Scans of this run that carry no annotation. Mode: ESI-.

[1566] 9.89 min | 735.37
735.37, 100
733.36, 41
707.38, 35
126.91, 33

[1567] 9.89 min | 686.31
642.58, 30
641.57, 48
540.27, 13
516.29, 31
313.29, 24
312.29, 100
126.90, 16

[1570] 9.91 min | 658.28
313.29, 69
285.26, 66
284.26, 100
126.91, 72

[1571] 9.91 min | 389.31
311.26, 100

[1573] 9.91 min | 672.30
488.26, 21
474.29, 14
473.28, 38
443.47, 14
339.33, 22
285.25, 12
284.26, 100
126.90, 14

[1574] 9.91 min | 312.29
267.23, 100

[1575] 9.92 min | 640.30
283.26, 100
161.10, 27
150.00, 36

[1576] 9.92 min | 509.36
509.29, 100
509.27, 39
126.91, 39

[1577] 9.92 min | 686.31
642.57, 24
641.57, 43
641.55, 12
516.28, 10
496.28, 10
476.27, 14
456.27, 9
343.02, 20
313.29, 12
312.29, 100

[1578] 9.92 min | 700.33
642.58, 9
642.56, 3
641.57, 21
641.55, 4
561.29, 2
550.28, 3
541.27, 3
517.29, 5
516.29, 14
497.28, 5
496.28, 14
478.28, 4
477.28, 6
476.28, 20
456.26, 7
313.30, 17
312.29, 100
305.00, 9
285.00, 3
264.99, 5
239.87, 3
216.99, 3

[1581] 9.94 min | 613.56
533.35, 3
284.27, 16
283.29, 2
283.26, 100

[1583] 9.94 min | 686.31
641.57, 48
496.28, 18
391.02, 13
313.29, 28
312.29, 100
283.27, 12
126.90, 23

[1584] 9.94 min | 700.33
642.58, 7
641.57, 29
540.27, 7
517.29, 8
516.28, 10
496.28, 22
477.29, 3
476.28, 12
457.27, 3
456.27, 11
436.26, 8
426.28, 7
405.04, 3
313.29, 15
312.29, 100
305.00, 8
285.00, 5
255.24, 4

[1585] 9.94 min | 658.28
312.30, 98
126.91, 100

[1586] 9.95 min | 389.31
329.29, 100

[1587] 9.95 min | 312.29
311.30, 100
311.17, 95

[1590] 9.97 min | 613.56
533.35, 3
284.27, 22
283.26, 100

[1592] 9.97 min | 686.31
642.58, 10
642.55, 9
641.57, 31
476.27, 12
456.27, 13
391.03, 8
313.30, 13
312.29, 100
126.90, 11

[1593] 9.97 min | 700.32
643.10, 4
642.58, 9
641.57, 26
540.27, 4
517.30, 3
516.29, 13
497.28, 5
496.31, 3
496.28, 14
477.28, 3
476.27, 13
456.27, 8
436.26, 3
325.02, 6
313.29, 7
312.29, 100
312.20, 3
305.00, 5
264.99, 3
195.14, 3
126.90, 5

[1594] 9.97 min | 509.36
509.29, 88
509.27, 88
363.19, 100
255.24, 70
113.06, 88

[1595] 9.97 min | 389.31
329.28, 98
288.87, 100

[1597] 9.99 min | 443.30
443.30, 100
365.17, 3
192.89, 3
112.99, 7

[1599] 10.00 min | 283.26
283.27, 100

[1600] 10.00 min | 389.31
330.29, 100
269.22, 83

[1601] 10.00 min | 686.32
642.59, 12
642.56, 19
641.58, 35
476.27, 20
312.29, 100
126.90, 17

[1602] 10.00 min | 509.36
363.18, 100

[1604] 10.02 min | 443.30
443.44, 3
443.30, 100
443.26, 3
365.17, 5
283.27, 3
112.99, 4

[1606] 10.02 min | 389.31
330.29, 53
329.29, 100

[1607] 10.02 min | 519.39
475.38, 12
474.39, 38
473.39, 100

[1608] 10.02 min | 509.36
509.26, 100
255.23, 75

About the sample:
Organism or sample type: Asparagopsis taxiformis
Mass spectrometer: Bruker timsTOF
Sample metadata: sampling year: 2023; material: gametophyte thalli; time: Winter; chromatography: Reversed phase; Phenomenex Kinetex C18 (50 x 2.1mm,1.7um); sample source: sample; temp: 17
Project: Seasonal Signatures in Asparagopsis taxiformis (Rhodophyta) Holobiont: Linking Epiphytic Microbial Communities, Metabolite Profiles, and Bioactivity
